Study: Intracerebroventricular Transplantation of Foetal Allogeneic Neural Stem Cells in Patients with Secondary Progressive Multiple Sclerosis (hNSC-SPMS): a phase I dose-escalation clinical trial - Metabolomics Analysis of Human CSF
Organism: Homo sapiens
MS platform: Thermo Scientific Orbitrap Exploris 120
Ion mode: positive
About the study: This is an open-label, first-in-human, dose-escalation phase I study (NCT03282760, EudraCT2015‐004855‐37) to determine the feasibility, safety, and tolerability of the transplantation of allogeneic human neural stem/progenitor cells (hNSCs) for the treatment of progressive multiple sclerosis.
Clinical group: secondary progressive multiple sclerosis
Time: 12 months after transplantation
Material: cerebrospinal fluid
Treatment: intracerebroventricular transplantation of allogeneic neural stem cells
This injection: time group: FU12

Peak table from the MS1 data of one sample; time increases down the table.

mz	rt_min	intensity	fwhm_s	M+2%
767.1361	3.60	5.9e5	4	47
783.1104	3.60	6.4e4	3	60
647.1662	3.60	1.7e5	2	33
310.3105	3.60	5.1e4	2	-
743.2604	3.62	5.1e5	4	42
738.3050	3.62	9.2e4	4	-
295.9423	3.62	4.1e4	12	-
718.2088	3.62	2.5e5	2	38
739.1380	3.62	9.1e4	2	-
855.2066	3.62	8.5e4	7	-
124.0871	3.63	4.5e5	1	-
83.0605	3.63	3.4e5	1	-
87.0918	3.63	1.7e5	1	-
101.0711	3.63	8.9e4	1	-
843.1338	3.63	6.6e4	2	60
242.9255	3.63	4.1e4	12	-
432.9181	3.63	4.1e4	12	-
556.8602	3.63	8.6e4	11	-
354.8947	3.63	4.9e4	12	-
739.3061	3.63	4.8e4	5	-
326.8768	3.63	4.1e4	21	-
294.9390	3.64	7.1e5	22	-
472.9021	3.64	2.7e5	12	-
856.2061	3.64	7.0e4	6	-
474.9402	3.64	4.5e4	12	-
228.9557	3.64	8.5e4	22	-
112.0181	3.64	5.3e4	7	-
124.0871	3.65	4.5e5	1	-
737.1591	3.65	2.3e5	4	52
703.4551	3.65	3.7e5	4	15
218.9197	3.65	8.7e4	21	-
698.4997	3.65	1.1e5	3	-
726.5312	3.65	4.4e4	4	-
799.1179	3.65	4.4e4	2	-
704.1934	3.66	5.8e5	2	37
85.0762	3.66	4.4e5	2	-
669.1564	3.66	3.3e5	2	44
777.1360	3.66	1.1e5	2	44
499.9049	3.66	7.0e4	12	-
732.2248	3.66	6.8e4	2	42
731.1307	3.66	4.3e4	2	40
227.9548	3.66	2.0e5	22	-
688.1620	3.66	1.8e5	3	41
769.1151	3.66	4.9e4	2	38
124.0871	3.67	5.0e5	1	-
693.1174	3.67	3.9e5	2	39
83.0605	3.67	3.5e5	1	-
488.8726	3.67	1.1e5	11	-
101.0712	3.67	9.6e4	3	-
95.0605	3.67	4.9e4	2	-
945.2000	3.67	1.1e5	4	-
490.8694	3.67	4.0e4	8	-
946.2006	3.68	1.1e5	4	48
103.9555	3.68	5.9e4	19	-
760.8226	3.68	4.8e4	11	-
761.1047	3.69	5.7e4	2	47
85.0761	3.70	4.9e5	1	-
83.0605	3.70	3.3e5	1	-
87.0918	3.70	1.8e5	2	-
128.1183	3.70	1.7e5	1	-
111.0919	3.70	1.0e5	1	-
112.0871	3.70	7.2e4	2	-
860.1286	3.70	4.0e4	3	-
762.1809	3.70	1.5e5	2	55
808.2240	3.70	8.0e4	1	-
809.2222	3.70	6.6e4	2	-
835.1241	3.70	4.5e4	2	-
124.0870	3.71	6.0e5	2	-
768.1363	3.71	8.9e4	2	-
727.1442	3.71	6.6e4	2	-
82.0525	3.71	5.1e4	1	-
108.0684	3.71	4.6e4	4	-
745.1537	3.71	1.3e5	2	44
807.1277	3.71	7.5e4	2	53
789.1175	3.71	6.0e4	1	-
810.2194	3.71	5.6e4	1	-
859.1281	3.72	6.2e4	3	-
935.2214	3.72	9.2e4	5	-
100.0759	3.72	6.1e4	14	-
641.1350	3.73	7.8e4	2	-
551.1653	3.73	5.2e4	2	-
597.2246	3.73	6.4e4	2	-
150.1278	3.74	8.2e4	2	-
521.1356	3.74	5.5e5	8	-
505.1051	3.74	1.2e5	4	-
523.1331	3.74	4.9e4	2	-
725.1635	3.75	3.9e5	5	53
79.0291	3.75	1.2e5	2	-
373.0807	3.75	1.0e5	1	-
110.5215	3.75	6.3e4	2	-
705.1931	3.76	3.9e5	2	-
746.1908	3.76	3.0e5	3	-
111.0203	3.76	2.0e5	2	-
767.1617	3.76	2.8e5	4	-
415.0366	3.76	1.6e5	2	-
704.1921	3.77	5.4e5	2	-
669.1566	3.77	5.1e5	3	32
182.9849	3.77	2.3e5	2	-
889.2321	3.77	1.9e5	5	78
141.1023	3.77	1.9e5	3	-
503.1079	3.77	4.6e5	5	-
248.0589	3.77	4.0e5	4	-
871.1586	3.77	3.0e5	3	-
706.1908	3.77	2.8e5	3	-
768.1598	3.77	2.5e5	2	-
281.0514	3.77	2.2e5	3	-
308.0257	3.77	2.1e5	4	-
751.1417	3.77	2.0e5	2	-
261.1310	3.77	1.7e5	3	-
790.2465	3.77	1.5e5	4	-
766.1647	3.78	5.6e5	3	-
765.1590	3.78	2.8e5	4	-
541.1213	3.78	2.5e5	2	-
827.2433	3.78	2.1e5	3	-
105.0425	3.78	1.9e5	3	-
217.1047	3.78	1.8e5	3	-
174.1277	3.78	1.7e5	24	-
382.0447	3.78	1.7e5	4	-
118.1228	3.78	1.6e5	2	-
87.0918	3.78	6.2e5	1	-
299.0618	3.78	5.5e5	4	-
707.1701	3.78	5.0e5	2	-
429.0888	3.78	4.7e5	3	-
352.8977	3.78	4.6e5	1	-
556.8603	3.78	4.6e5	1	-
101.0711	3.78	3.3e5	1	-
624.8478	3.78	2.5e5	1	-
218.9198	3.78	2.0e5	1	-
747.1924	3.78	1.4e5	1	-
389.1119	3.79	5.8e5	5	-
420.8852	3.79	5.2e5	1	-
488.8727	3.79	5.1e5	1	-
676.8647	3.79	4.1e5	1	-
69.0447	3.79	3.4e5	2	-
630.1928	3.79	2.5e5	6	-
411.0940	3.79	2.4e5	2	-
818.2584	3.79	2.1e5	2	-
359.0285	3.79	1.9e5	5	-
880.8259	3.79	1.8e5	1	-
490.8697	3.79	1.8e5	1	-
422.8824	3.79	1.4e5	2	-
353.2664	3.79	1.4e5	2	-
595.1551	3.79	1.0e5	4	-
595.2227	3.79	5.6e5	3	19
535.1705	3.79	5.2e5	4	-
447.1166	3.79	4.6e5	40	-
744.8535	3.79	4.0e5	1	-
536.1674	3.79	2.9e5	2	-
322.0777	3.79	2.9e5	4	-
928.2689	3.79	2.5e5	2	-
543.1004	3.79	2.3e5	3	-
537.1672	3.79	2.1e5	3	-
149.0449	3.79	2.0e5	2	-
817.2612	3.79	1.9e5	1	-
190.0714	3.79	1.8e5	13	-
299.0794	3.79	1.6e5	2	-
283.2632	3.79	1.0e5	2	-
230.1401	3.79	5.9e5	1	-
88.1122	3.79	5.7e5	2	-
130.1591	3.79	5.5e5	1	-
116.1435	3.79	4.4e5	1	-
945.2006	3.79	3.3e5	1	-
165.1135	3.79	3.2e5	1	-
213.1418	3.79	3.0e5	1	-
158.0964	3.79	2.3e5	1	-
413.8854	3.79	1.8e5	1	-
150.1278	3.79	1.7e5	2	-
538.1456	3.79	1.6e5	2	-
383.2042	3.79	1.1e5	3	-
306.8948	3.80	6.2e5	1	-
167.0121	3.80	4.0e5	1	-
354.9322	3.80	3.9e5	2	-
200.9724	3.80	3.6e5	7	-
224.9885	3.80	2.9e5	1	-
788.6177	3.80	1.6e5	2	-
115.9639	3.80	7.2e5	1	-
391.0912	3.80	6.9e5	1	-
185.9834	3.80	6.9e5	2	-
429.5779	3.80	5.4e5	1	-
94.5469	3.80	4.5e5	1	-
123.0405	3.80	4.1e5	2	-
209.9461	3.80	3.9e5	2	-
83.0376	3.80	3.2e5	2	-
114.5585	3.80	3.1e5	3	-
228.0076	3.80	3.0e5	2	-
206.0183	3.80	2.7e5	3	-
355.8762	3.80	2.6e5	3	-
450.8247	3.80	2.5e5	1	-
83.5359	3.80	2.3e5	2	-
314.8499	3.80	2.2e5	3	-
132.0353	3.81	7.4e5	3	-
101.5090	3.81	6.7e5	2	-
226.0122	3.81	6.6e5	2	-
286.8920	3.81	6.1e5	2	-
119.5280	3.81	5.8e5	3	-
399.0799	3.81	5.6e5	2	-
417.0715	3.81	5.1e5	1	-
399.5799	3.81	5.0e5	1	-
133.5300	3.81	4.6e5	2	-
94.5457	3.81	4.5e5	2	-
